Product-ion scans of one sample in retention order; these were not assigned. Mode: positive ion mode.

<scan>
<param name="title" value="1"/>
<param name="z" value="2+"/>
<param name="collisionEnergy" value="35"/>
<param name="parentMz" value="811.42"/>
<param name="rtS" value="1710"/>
<mass>666.17 666.99 680.32 681.37 722.82 723.51 728.02 736.43 737.04 738.06 788.31 788.93 793.93 995.47 1065.39 1066.42 1164.51 1165.47 1166.55 1221.68 1222.58</mass>
<ab>1504 563 6880 566 1628 468 952 3450 10000 501 1910 659 1172 429 457 818 1153 2111 599 454 775</ab>
</scan>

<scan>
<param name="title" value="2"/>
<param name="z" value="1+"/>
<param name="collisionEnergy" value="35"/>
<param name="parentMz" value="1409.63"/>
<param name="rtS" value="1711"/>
<mass>1009.23</mass>
<ab>10000</ab>
</scan>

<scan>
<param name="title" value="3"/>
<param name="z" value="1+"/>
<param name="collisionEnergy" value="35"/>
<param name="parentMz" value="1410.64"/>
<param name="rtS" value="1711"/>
<mass>1362.36</mass>
<ab>10000</ab>
</scan>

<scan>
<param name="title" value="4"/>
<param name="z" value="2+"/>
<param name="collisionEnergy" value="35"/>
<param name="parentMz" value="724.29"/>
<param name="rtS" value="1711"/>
<mass>319.16 328.20 394.11 407.07 473.16 504.31 519.22 539.27 548.19 561.20 564.32 570.18 585.27 592.30 635.14 644.28 658.24 691.08 699.27 701.47 764.79 798.32 849.24 945.18 1007.32 1168.86 1259.21 1315.26</mass>
<ab>1107 782 964 2793 3745 1725 698 985 2563 751 645 9199 714 2568 1622 795 10000 573 1069 1014 876 555 6851 497 780 666 1098 8013</ab>
</scan>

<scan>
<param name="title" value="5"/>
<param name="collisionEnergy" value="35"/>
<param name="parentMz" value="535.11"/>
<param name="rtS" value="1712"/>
<mass>359.03</mass>
<ab>10000</ab>
</scan>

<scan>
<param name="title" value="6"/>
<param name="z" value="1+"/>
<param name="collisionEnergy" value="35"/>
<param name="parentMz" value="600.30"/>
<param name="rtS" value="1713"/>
<mass>453.22</mass>
<ab>10000</ab>
</scan>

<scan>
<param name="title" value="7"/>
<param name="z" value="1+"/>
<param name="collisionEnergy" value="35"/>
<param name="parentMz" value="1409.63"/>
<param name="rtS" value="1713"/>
<mass>999.28 1020.80 1101.30</mass>
<ab>659 10000 2169</ab>
</scan>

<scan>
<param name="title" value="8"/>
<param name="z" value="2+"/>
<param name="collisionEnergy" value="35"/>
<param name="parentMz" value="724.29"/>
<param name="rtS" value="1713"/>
<mass>319.19 328.26 407.13 466.91 473.15 482.25 504.06 519.35 548.17 564.73 569.11 570.19 585.05 592.25 630.30 635.15 644.19 649.14 658.13 702.32 710.30 775.17 849.16 851.72 1007.32 1259.50 1314.62 1315.31</mass>
<ab>3020 1740 3640 706 3472 1422 1595 1014 3618 1042 733 7129 786 1981 839 1040 808 701 10000 1534 911 704 8994 753 1061 760 953 9946</ab>
</scan>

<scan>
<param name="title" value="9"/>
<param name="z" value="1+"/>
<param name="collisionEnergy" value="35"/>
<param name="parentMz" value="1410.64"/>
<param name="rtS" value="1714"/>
<mass>649.51 892.08 974.89 1028.31 1094.64 1101.23 1148.39</mass>
<ab>601 2900 1305 1221 2499 1305 10000</ab>
</scan>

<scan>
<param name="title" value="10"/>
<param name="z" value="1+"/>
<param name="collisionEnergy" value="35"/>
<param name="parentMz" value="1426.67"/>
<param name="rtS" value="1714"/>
<mass>1267.48 1372.51</mass>
<ab>529 10000</ab>
</scan>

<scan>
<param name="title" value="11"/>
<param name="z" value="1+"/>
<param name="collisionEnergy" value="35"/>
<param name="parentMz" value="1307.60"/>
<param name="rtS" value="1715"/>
<mass>917.60 980.97 994.49 1272.56</mass>
<ab>10000 667 4480 8247</ab>
</scan>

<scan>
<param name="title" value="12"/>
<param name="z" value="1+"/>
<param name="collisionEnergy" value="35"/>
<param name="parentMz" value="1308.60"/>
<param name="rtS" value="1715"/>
<mass>924.59 1152.64</mass>
<ab>10000 4062</ab>
</scan>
